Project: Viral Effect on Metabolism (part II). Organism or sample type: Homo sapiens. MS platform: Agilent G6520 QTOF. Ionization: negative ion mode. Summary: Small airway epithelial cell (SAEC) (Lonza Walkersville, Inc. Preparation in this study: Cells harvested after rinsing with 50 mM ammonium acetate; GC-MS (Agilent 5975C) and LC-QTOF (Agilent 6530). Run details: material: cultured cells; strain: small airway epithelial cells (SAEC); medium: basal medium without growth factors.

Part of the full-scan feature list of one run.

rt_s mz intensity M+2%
578 368.981 2.0e3 -
578 529.117 1.8e3 -
578 1166.958 1.7e3 -
578 211.070 1.7e3 -
578 792.956 1.6e3 -
578 676.044 1.6e3 -
578 266.803 1.5e3 -
578 847.155 1.2e3 -
578 691.014 1.1e3 -
579 530.878 3.0e3 -
579 527.124 2.4e3 -
579 931.361 1.5e3 -
579 210.038 1.5e3 -
579 962.838 1.2e3 -
579 520.170 1.1e3 -
580 846.920 3.0e3 -
580 848.917 2.3e3 -
580 586.838 2.3e3 -
580 588.835 2.2e3 -
580 271.087 1.5e3 -
580 250.038 1.1e3 -
581 819.207 2.5e3 -
581 631.058 2.1e3 -
581 152.883 2.0e3 -
581 677.039 1.6e3 -
581 587.074 1.5e3 -
581 416.966 1.3e3 -
581 289.074 1.2e3 -
581 388.821 1.2e3 -
581 966.832 1.1e3 -
581 1007.057 1.1e3 -
581 947.101 1.1e3 -
582 268.800 2.3e3 -
582 687.020 1.6e3 -
582 787.199 1.5e3 -
582 1110.996 1.2e3 -
582 233.057 1.1e3 -
583 932.131 2.3e3 -
583 732.005 2.1e3 -
583 689.017 1.9e3 -
583 908.874 1.2e3 -
584 992.086 1.8e3 -
584 146.047 1.4e3 -
584 850.915 1.4e3 -
584 471.925 1.4e3 -
584 1050.046 1.3e3 -
584 584.842 1.2e3 -
584 164.836 1.1e3 -
585 1051.041 2.6e3 44
585 904.879 1.7e3 -
585 644.797 1.5e3 -
585 457.153 1.3e3 -
585 491.145 1.1e3 -
586 411.969 1.9e3 -
586 532.877 1.3e3 -
586 995.080 1.3e3 -
586 646.795 1.2e3 -
586 908.055 1.2e3 -
586 878.167 1.1e3 -
587 934.127 2.4e3 -
587 370.980 1.6e3 -
587 1010.029 1.6e3 -
587 1168.955 1.2e3 -
587 744.971 1.2e3 -
587 188.044 1.1e3 -
588 474.921 1.7e3 -
588 1164.961 1.5e3 -
588 618.086 1.4e3 -
588 734.003 1.3e3 -
588 949.099 1.2e3 -
588 936.126 1.1e3 -
588 704.754 1.1e3 -
589 1049.043 3.3e3 -
589 181.000 2.6e3 -
589 734.998 1.7e3 -
589 730.007 1.6e3 -
589 964.834 1.4e3 -
590 524.297 3.5e3 -
590 118.970 2.6e3 -
590 432.948 2.5e3 -
590 195.810 2.4e3 -
590 335.067 1.2e3 -
591 185.993 2.5e3 -
591 486.896 1.5e3 -
591 490.905 1.4e3 -
592 674.046 3.6e3 -
592 993.081 3.4e3 -
592 527.127 2.1e3 -
592 990.088 1.3e3 -
593 877.164 3.6e3 -
593 186.044 2.8e3 -
593 1107.001 2.0e3 -
594 322.076 1.5e3 -
595 1047.045 1.9e3 -
595 1108.998 1.9e3 -
595 128.138 1.3e3 -
595 541.152 1.2e3 -
596 935.123 3.5e3 -
596 989.086 3.5e3 -
596 434.946 2.8e3 -
596 1191.209 2.8e3 -
596 559.125 2.7e3 -
596 411.048 2.5e3 -
596 152.938 1.4e3 -
597 146.983 2.6e3 -
597 1078.291 2.3e3 -
597 693.027 1.8e3 -
598 407.063 1.7e3 -
598 148.981 1.2e3 -
599 522.282 1.7e3 -
599 435.003 1.5e3 -
599 275.051 1.2e3 -
599 115.075 1.1e3 -
599 378.984 1.1e3 -
600 379.048 2.9e3 -
600 695.026 2.3e3 -
600 318.039 2.3e3 -
600 1192.211 1.5e3 -
600 491.144 1.3e3 -
600 752.985 1.2e3 -
601 459.052 2.3e3 -
601 458.975 2.1e3 -
601 416.975 1.3e3 -
602 460.970 1.3e3 -
602 779.008 1.2e3 -
603 480.962 1.6e3 -
603 955.110 1.1e3 -
603 707.003 1.1e3 -
604 399.033 3.2e3 -
604 719.058 2.0e3 -
604 895.150 2.0e3 -
604 483.016 1.8e3 -
604 897.155 1.6e3 -
604 431.106 1.6e3 -
604 378.052 1.3e3 -
604 979.136 1.2e3 -
604 233.002 1.2e3 -
605 422.995 3.6e3 -
605 637.126 2.1e3 -
605 721.051 1.6e3 -
605 639.126 1.1e3 -
605 193.008 1.1e3 -
606 371.085 3.2e3 -
606 683.077 2.5e3 -
606 401.023 2.4e3 -
606 1097.270 2.0e3 -
606 424.993 1.5e3 -
606 1079.287 1.4e3 -
606 462.989 1.3e3 -
607 839.208 2.8e3 -
607 921.179 2.5e3 -
607 609.184 1.6e3 -
607 201.032 1.3e3 -
607 780.028 1.3e3 -
608 705.059 1.6e3 -
608 659.112 1.3e3 -
608 481.032 1.3e3 -
608 599.098 1.2e3 -
608 663.358 1.1e3 -
609 1099.281 1.5e3 -
609 909.382 1.5e3 -
609 195.081 1.4e3 -
609 455.171 1.4e3 -
610 89.024 2.2e3 -
610 943.163 1.9e3 -
610 484.102 1.6e3 -
610 1183.245 1.3e3 -
610 965.137 1.1e3 -
611 359.031 2.8e3 -
611 565.102 2.4e3 -
611 515.153 1.6e3 -
611 1181.259 1.5e3 -
611 715.239 1.1e3 -
611 233.049 1.1e3 -
612 433.184 3.6e3 -
612 501.171 2.6e3 -
612 923.167 1.7e3 -
612 908.257 1.6e3 -
612 313.077 1.2e3 -
613 255.107 2.4e3 -
613 715.405 1.1e3 -
614 262.074 1.7e3 -
614 301.069 1.3e3 -
615 908.272 1.8e3 -
615 765.161 1.4e3 -
615 410.987 1.3e3 -
615 715.248 1.1e3 -
616 424.081 2.3e3 -
616 315.039 1.1e3 -
617 707.116 3.2e3 -
617 522.155 1.8e3 -
617 178.055 1.3e3 -
617 663.368 1.3e3 -
617 485.096 1.2e3 -
617 617.123 1.1e3 -
618 335.067 3.5e3 -
618 996.353 2.3e3 -
618 789.116 1.4e3 -
619 581.169 2.6e3 -
619 281.098 2.0e3 -
